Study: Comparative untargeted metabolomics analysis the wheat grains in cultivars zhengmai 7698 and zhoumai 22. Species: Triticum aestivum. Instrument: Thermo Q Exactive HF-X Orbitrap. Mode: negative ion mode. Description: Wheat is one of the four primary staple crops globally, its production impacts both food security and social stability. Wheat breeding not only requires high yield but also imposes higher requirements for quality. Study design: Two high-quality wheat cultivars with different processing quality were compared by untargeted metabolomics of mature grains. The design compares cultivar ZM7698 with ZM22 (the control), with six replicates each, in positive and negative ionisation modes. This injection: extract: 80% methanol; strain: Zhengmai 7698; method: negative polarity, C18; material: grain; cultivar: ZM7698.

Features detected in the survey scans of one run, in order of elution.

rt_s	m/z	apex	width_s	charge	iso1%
326	194.9880	6.3e6	17	-	-
326	295.0834	2.1e6	7	-	-
326	185.0813	1.8e6	8	-	-
326	409.1721	1.7e6	5	-	-
326	272.9805	1.6e6	24	-	-
326	1225.3852	1.1e6	3	-	-
326	421.1639	1.0e6	5	-	-
327	212.9977	6.3e6	29	-	-
327	691.1893	4.2e6	5	1	42
327	429.0991	3.7e6	6	-	-
327	607.1672	3.7e6	10	1	24
327	595.2038	2.8e6	7	1	37
327	615.2086	2.3e6	6	-	-
327	206.0818	2.1e6	4	-	-
327	799.2314	2.0e6	5	-	-
327	297.1344	1.9e6	5	-	-
327	577.1567	1.4e6	6	-	-
327	221.0451	1.1e6	4	-	-
327	351.0831	1.1e6	5	-	-
327	127.0390	1.1e6	4	-	-
327	227.0922	3.0e6	7	-	-
327	131.0702	2.8e6	5	-	-
327	385.1868	2.7e6	6	-	-
327	387.1663	2.6e6	5	-	-
327	265.0304	2.5e6	6	-	-
327	142.0652	2.5e6	5	-	-
327	511.2397	2.5e6	9	-	-
327	115.0389	2.0e6	5	-	-
327	243.0486	1.9e6	3	-	-
327	570.1734	1.7e6	5	-	-
327	502.0945	1.5e6	4	-	-
327	315.1071	1.1e6	6	-	-
327	387.0948	1.1e6	3	-	-
327	235.0609	1.1e6	13	-	-
327	609.2399	1.1e6	2	-	-
327	509.1301	1.1e6	4	-	-
327	709.1761	1.0e6	6	-	-
328	483.1489	7.5e6	5	1	22
328	159.0654	4.8e6	6	-	-
328	437.1432	1.5e6	5	-	-
328	250.0720	1.4e6	4	-	-
328	721.2366	1.4e6	3	-	-
328	371.1344	1.2e6	3	-	-
328	554.1784	1.1e6	3	-	-
328	561.2192	1.1e6	8	-	-
328	268.0809	1.1e6	3	-	-
328	1317.4070	1.1e6	3	-	-
328	427.1974	5.1e6	6	1	23
328	142.9916	5.0e6	33	-	-
328	461.1097	4.5e6	5	1	21
328	481.1384	2.7e6	5	-	-
328	590.2098	2.2e6	5	-	-
328	363.1665	1.7e6	10	-	-
328	395.0962	1.4e6	3	-	-
329	334.1510	5.3e6	5	1	15
329	152.9960	4.4e6	51	-	-
329	467.1771	2.5e6	7	-	-
329	621.2200	2.5e6	4	-	-
329	473.2033	2.4e6	11	-	-
329	385.0935	2.3e6	5	-	-
329	579.2087	1.8e6	5	-	-
329	537.1609	1.8e6	6	-	-
329	769.2217	1.7e6	4	-	-
329	349.1268	1.6e6	4	-	-
329	465.1980	1.6e6	13	-	-
329	405.1384	1.3e6	4	-	-
329	377.0990	1.3e6	3	-	-
329	643.2057	1.2e6	3	-	-
329	292.9895	1.1e6	14	-	-
330	249.0616	4.5e6	5	-	-
330	479.1226	3.0e6	5	-	-
330	419.1695	2.8e6	4	-	-
330	487.1050	2.3e6	5	-	-
330	237.0808	1.8e6	4	-	-
330	503.1592	1.4e6	15	-	-
330	507.0732	1.4e6	4	-	-
330	613.1924	1.3e6	3	-	-
330	383.1138	1.3e6	3	-	-
330	507.1506	1.3e6	4	-	-
330	663.2511	1.2e6	2	-	-
330	267.0723	4.0e6	5	-	-
330	845.2519	3.9e6	5	1	45
330	283.0861	3.1e6	5	-	-
330	195.0070	2.7e6	49	-	-
330	525.2558	1.6e6	6	-	-
330	335.1351	1.3e6	8	-	-
330	441.1769	1.2e6	4	-	-
331	225.1130	6.9e6	5	-	-
331	637.1782	4.8e6	5	1	35
331	479.2136	3.2e6	9	-	-
331	180.9914	2.6e6	25	-	-
331	215.0130	2.1e6	43	-	-
331	171.0063	2.0e6	60	-	-
331	521.0893	1.8e6	5	-	-
331	693.2048	1.6e6	5	-	-
331	333.1094	1.5e6	4	-	-
331	297.1003	1.2e6	5	-	-
331	529.2296	1.1e6	4	-	-
331	501.1615	1.1e6	14	-	-
331	185.0367	1.1e6	3	-	-
331	1121.3361	1.1e6	5	-	-
331	241.0102	8.2e6	24	-	-
331	181.0501	5.1e6	5	-	-
331	437.1667	4.3e6	6	1	21
331	161.0811	3.8e6	5	-	-
331	241.1192	1.7e6	5	-	-
331	293.1012	1.4e6	3	-	-
331	593.1878	1.4e6	5	-	-
331	343.1190	1.4e6	5	-	-
331	197.0814	1.3e6	5	-	-
331	343.0827	1.2e6	4	-	-
331	167.1070	1.1e6	4	-	-
331	189.1127	1.1e6	9	-	-
332	319.0939	2.7e6	6	-	-
332	200.9973	2.3e6	66	-	-
333	245.0931	6.9e6	4	-	-
333	162.9977	6.0e6	19	-	-
333	223.0973	5.6e6	5	-	-
333	130.0863	5.4e6	5	-	-
333	113.0596	3.9e6	5	-	-
333	433.1505	3.8e6	5	-	-
333	247.0194	2.2e6	41	-	-
333	745.2360	2.0e6	5	-	-
333	1213.3609	1.7e6	5	1	68
333	238.0696	1.6e6	3	-	-
333	381.1922	1.6e6	5	-	-
333	209.0453	1.5e6	13	-	-
333	279.0848	1.4e6	4	-	-
333	315.0878	1.2e6	11	-	-
333	305.1242	1.2e6	4	-	-
333	179.1071	1.1e6	4	-	-
333	345.0985	1.1e6	6	-	-
333	501.1980	1.1e6	3	-	-
333	250.9948	6.9e6	13	-	-
333	409.2810	6.8e6	7	1	20
333	225.0074	5.0e6	6	-	-
333	186.1130	4.9e6	4	-	-
333	443.1925	4.7e6	8	1	25
333	233.0038	4.0e6	47	-	-
333	451.0676	2.6e6	9	-	-
333	207.0077	1.7e6	17	-	-
333	207.1023	1.7e6	5	-	-
333	577.1566	1.5e6	4	-	-
333	291.0850	1.4e6	4	-	-
333	487.1817	1.3e6	7	-	-
333	247.1186	1.3e6	3	-	-
333	116.0494	1.2e6	5	-	-
333	319.0851	1.2e6	5	-	-
333	425.1433	1.1e6	6	-	-
334	163.0393	8.2e6	5	-	-
334	237.0406	7.0e6	6	-	-
334	387.1090	5.1e6	5	-	-
334	227.1286	4.5e6	7	-	-
334	246.0981	4.3e6	5	-	-
334	119.0491	4.0e6	4	-	-
334	365.1818	3.2e6	6	-	-
334	251.0924	3.0e6	5	-	-
334	481.2295	2.8e6	8	-	-
334	133.0284	2.2e6	5	-	-
334	268.0808	1.5e6	4	-	-
334	387.2026	1.3e6	16	-	-
334	369.0973	1.1e6	2	-	-
334	221.0453	7.2e6	4	-	-
334	134.0363	3.6e6	5	-	-
334	331.0208	3.1e6	62	-	-
334	178.0264	2.9e6	5	-	-
334	271.0205	2.8e6	39	-	-
334	409.0754	2.7e6	4	-	-
334	151.1119	2.1e6	6	-	-
334	363.1301	2.0e6	6	-	-
334	206.0819	2.0e6	8	-	-
334	281.1007	1.9e6	6	-	-
334	537.1803	1.8e6	6	-	-
334	409.0898	1.1e6	6	-	-
335	357.0982	6.9e6	6	1	20
335	401.0879	5.0e6	5	1	23
335	255.1238	4.8e6	9	-	-
335	715.2252	4.0e6	5	1	38
335	423.1877	3.1e6	6	-	-
335	429.2134	2.2e6	10	-	-
335	447.1301	2.2e6	4	-	-
335	354.1016	1.8e6	4	-	-
335	149.0599	1.7e6	6	-	-
335	491.1199	1.6e6	4	-	-
335	280.0825	1.5e6	4	-	-
335	559.2031	1.5e6	4	-	-
335	151.0755	1.5e6	5	-	-
335	173.0964	1.3e6	4	-	-
335	175.0757	1.3e6	4	-	-
335	317.0667	1.3e6	5	-	-
336	165.0913	7.1e6	5	-	-
336	385.0934	4.6e6	5	-	-
336	471.1847	4.0e6	4	-	-
336	529.2064	3.9e6	3	-	-
336	158.0814	3.3e6	6	-	-
336	389.0835	3.3e6	4	-	-
336	223.0193	3.2e6	35	-	-
336	591.1724	2.6e6	5	-	-
336	378.1770	2.4e6	5	-	-
336	593.1517	2.2e6	5	-	-
